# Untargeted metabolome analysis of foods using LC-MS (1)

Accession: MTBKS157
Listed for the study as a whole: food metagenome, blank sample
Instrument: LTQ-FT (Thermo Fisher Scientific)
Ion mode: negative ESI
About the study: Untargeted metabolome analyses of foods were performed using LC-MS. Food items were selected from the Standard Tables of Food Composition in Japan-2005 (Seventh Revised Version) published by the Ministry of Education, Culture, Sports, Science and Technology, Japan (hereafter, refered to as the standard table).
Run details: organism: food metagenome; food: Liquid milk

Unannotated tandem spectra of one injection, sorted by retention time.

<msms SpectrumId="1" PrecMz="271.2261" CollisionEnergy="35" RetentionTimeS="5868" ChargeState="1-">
<mzs>92.985 174.904 199.212 203.928 214.816 225.238 227.110 241.090 253.229 255.075</mzs>
<intensities>8 12 10 10 9 85 25 16 100 10</intensities>
</msms>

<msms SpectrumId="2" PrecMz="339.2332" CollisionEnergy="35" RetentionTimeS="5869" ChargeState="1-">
<mzs>170.081 183.047 184.062 197.088 271.339 275.282 276.976 311.194 321.251 323.279</mzs>
<intensities>4 73 12 9 9 5 5 4 100 11</intensities>
</msms>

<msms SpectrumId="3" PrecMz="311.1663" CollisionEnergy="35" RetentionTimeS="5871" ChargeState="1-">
<mzs>169.937 182.968 184.038 196.985 198.011 225.013 239.183 247.289 267.235 293.236</mzs>
<intensities>4 100 18 12 5 5 6 11 6 20</intensities>
</msms>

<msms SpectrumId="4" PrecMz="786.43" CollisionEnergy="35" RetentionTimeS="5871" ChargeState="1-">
<mzs>425.517 441.070 454.222 455.327 456.128 457.017 748.542 749.612 750.605 768.252</mzs>
<intensities>2 4 25 35 100 6 13 5 17 4</intensities>
</msms>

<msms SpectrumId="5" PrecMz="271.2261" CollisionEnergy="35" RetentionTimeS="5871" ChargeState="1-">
<mzs>131.034 183.213 188.995 193.198 212.924 225.120 228.932 237.195 253.133 255.190</mzs>
<intensities>5 6 5 9 6 62 5 4 100 17</intensities>
</msms>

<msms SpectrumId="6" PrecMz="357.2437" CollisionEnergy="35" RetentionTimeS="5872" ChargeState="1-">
<mzs>171.025 185.004 201.091 215.224 231.184 263.116 285.239 295.248 339.266 341.371</mzs>
<intensities>2 4 2 3 2 4 7 3 100 36</intensities>
</msms>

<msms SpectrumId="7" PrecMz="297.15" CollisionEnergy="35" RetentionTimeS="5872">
<mzs>182.996 184.042 197.016 198.015 225.283 233.080 237.020 253.275 261.857 279.344</mzs>
<intensities>36 7 6 3 7 3 2 100 3 46</intensities>
</msms>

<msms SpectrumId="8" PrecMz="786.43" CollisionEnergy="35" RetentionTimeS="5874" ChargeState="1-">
<mzs>441.167 454.474 455.534 456.277 459.958 549.884 732.576 748.507 749.988 750.642</mzs>
<intensities>3 16 29 100 2 3 3 4 12 19</intensities>
</msms>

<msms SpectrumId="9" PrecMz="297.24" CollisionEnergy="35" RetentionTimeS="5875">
<mzs>183.063 184.024 185.068 197.049 198.090 212.041 226.109 233.264 253.285 279.330</mzs>
<intensities>36 8 2 3 2 2 2 5 100 51</intensities>
</msms>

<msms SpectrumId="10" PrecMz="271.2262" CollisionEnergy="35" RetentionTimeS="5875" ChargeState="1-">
<mzs>170.987 209.071 211.103 225.243 227.183 228.003 229.016 243.215 253.109 255.254</mzs>
<intensities>14 12 16 57 50 15 10 11 100 45</intensities>
</msms>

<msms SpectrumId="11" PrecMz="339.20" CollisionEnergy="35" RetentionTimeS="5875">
<mzs>170.050 182.954 184.009 196.990 198.092 271.313 295.239 311.324 321.366 323.301</mzs>
<intensities>4 80 7 7 4 8 6 6 100 14</intensities>
</msms>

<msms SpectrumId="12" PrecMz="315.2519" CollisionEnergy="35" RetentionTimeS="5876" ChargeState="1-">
<mzs>92.954 173.206 201.058 216.022 219.847 270.129 285.182 287.330 297.297</mzs>
<intensities>1 1 1 1 2 1 1 5 100</intensities>
</msms>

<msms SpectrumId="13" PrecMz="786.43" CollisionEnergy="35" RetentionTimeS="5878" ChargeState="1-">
<mzs>315.146 454.146 455.253 456.311 687.741 723.194 739.918 748.603 750.549 769.049</mzs>
<intensities>2 19 26 100 2 5 3 11 18 4</intensities>
</msms>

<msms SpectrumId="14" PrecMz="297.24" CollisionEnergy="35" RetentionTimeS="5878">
<mzs>182.999 184.006 197.009 225.025 226.125 239.197 253.247 254.287 261.892 279.325</mzs>
<intensities>42 11 5 6 3 3 100 3 4 63</intensities>
</msms>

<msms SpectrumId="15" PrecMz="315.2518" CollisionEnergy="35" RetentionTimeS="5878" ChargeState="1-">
<mzs>173.095 182.973 209.062 231.265 241.063 253.294 255.285 269.168 297.222 299.324</mzs>
<intensities>2 2 2 2 5 100 3 3 84 3</intensities>
</msms>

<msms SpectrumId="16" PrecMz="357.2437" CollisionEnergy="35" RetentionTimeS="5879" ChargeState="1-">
<mzs>186.922 211.228 257.227 263.318 283.274 285.318 299.362 315.372 339.270 341.383</mzs>
<intensities>2 2 2 4 2 2 3 4 100 22</intensities>
</msms>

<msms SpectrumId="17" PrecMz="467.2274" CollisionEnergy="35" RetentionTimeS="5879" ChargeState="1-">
<mzs>212.837 405.430 431.272 432.383 449.292 450.417 451.529</mzs>
<intensities>2 1 3 1 100 22 4</intensities>
</msms>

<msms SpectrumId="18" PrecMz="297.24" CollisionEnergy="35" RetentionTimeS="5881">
<mzs>183.000 184.019 197.077 198.056 225.189 233.148 251.230 253.244 261.887 279.311</mzs>
<intensities>39 8 3 4 8 3 3 100 3 45</intensities>
</msms>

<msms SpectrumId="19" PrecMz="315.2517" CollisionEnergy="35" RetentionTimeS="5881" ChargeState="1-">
<mzs>107.133 224.901 253.249 257.134 268.995 271.212 287.192 297.364 298.180 299.174</mzs>
<intensities>4 2 95 3 3 3 3 100 4 5</intensities>
</msms>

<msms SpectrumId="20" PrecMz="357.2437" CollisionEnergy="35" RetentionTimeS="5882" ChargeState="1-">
<mzs>185.034 187.198 213.190 243.078 285.095 313.081 321.367 323.333 339.333 341.304</mzs>
<intensities>3 2 3 2 3 2 4 2 100 20</intensities>
</msms>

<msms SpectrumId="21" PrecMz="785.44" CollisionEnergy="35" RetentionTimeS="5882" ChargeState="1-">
<mzs>439.397 454.233 455.253 510.762 513.179 705.261 714.410 748.267 749.506 767.615</mzs>
<intensities>4 100 65 2 2 2 2 9 13 9</intensities>
</msms>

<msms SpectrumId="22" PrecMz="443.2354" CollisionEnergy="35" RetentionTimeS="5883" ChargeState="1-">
<mzs>259.146 293.146 349.434 353.406 387.387 388.702 389.435 399.393 415.348 425.356</mzs>
<intensities>10 16 8 13 100 15 10 17 11 40</intensities>
</msms>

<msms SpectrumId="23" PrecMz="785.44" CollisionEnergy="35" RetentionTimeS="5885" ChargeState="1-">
<mzs>400.976 438.997 454.220 455.255 457.479 699.819 705.641 748.959 749.620 767.236</mzs>
<intensities>4 8 100 58 2 2 3 16 22 10</intensities>
</msms>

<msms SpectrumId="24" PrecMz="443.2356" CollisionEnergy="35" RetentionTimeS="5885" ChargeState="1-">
<mzs>271.162 290.177 323.853 353.197 387.457 388.438 389.456 404.495 407.419 425.392</mzs>
<intensities>5 5 7 12 100 10 28 6 13 32</intensities>
</msms>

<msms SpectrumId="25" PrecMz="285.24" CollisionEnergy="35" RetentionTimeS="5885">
<mzs>142.030 212.989 223.217 225.140 241.109 247.851 255.020 267.090 268.149 269.202</mzs>
<intensities>2 3 2 2 13 2 2 100 20 3</intensities>
</msms>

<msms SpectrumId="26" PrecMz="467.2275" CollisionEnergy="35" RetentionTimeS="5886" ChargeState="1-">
<mzs>212.847 391.733 449.305 450.350 451.345 452.292</mzs>
<intensities>2 1 100 26 5 1</intensities>
</msms>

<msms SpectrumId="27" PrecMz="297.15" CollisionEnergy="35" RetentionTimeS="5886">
<mzs>183.092 184.004 198.147 213.195 225.192 226.099 253.274 261.864 279.249 279.961</mzs>
<intensities>48 9 4 2 5 2 100 3 51 2</intensities>
</msms>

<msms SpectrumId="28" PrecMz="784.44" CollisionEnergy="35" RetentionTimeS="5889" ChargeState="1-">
<mzs>439.376 452.277 454.291 499.364 548.751 686.521 737.909 748.483 766.407 767.341</mzs>
<intensities>2 1 100 2 1 1 1 13 2 2</intensities>
</msms>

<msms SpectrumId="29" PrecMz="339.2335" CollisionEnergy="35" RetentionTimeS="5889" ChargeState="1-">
<mzs>183.030 183.949 197.031 225.011 239.085 271.243 275.256 311.275 321.330 323.264</mzs>
<intensities>76 12 8 6 5 5 5 9 100 14</intensities>
</msms>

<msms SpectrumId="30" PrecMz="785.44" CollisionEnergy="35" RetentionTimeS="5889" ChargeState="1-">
<mzs>387.440 454.234 455.318 588.774 701.861 739.453 741.235 748.405 749.595 767.063</mzs>
<intensities>3 100 48 3 4 3 4 11 17 6</intensities>
</msms>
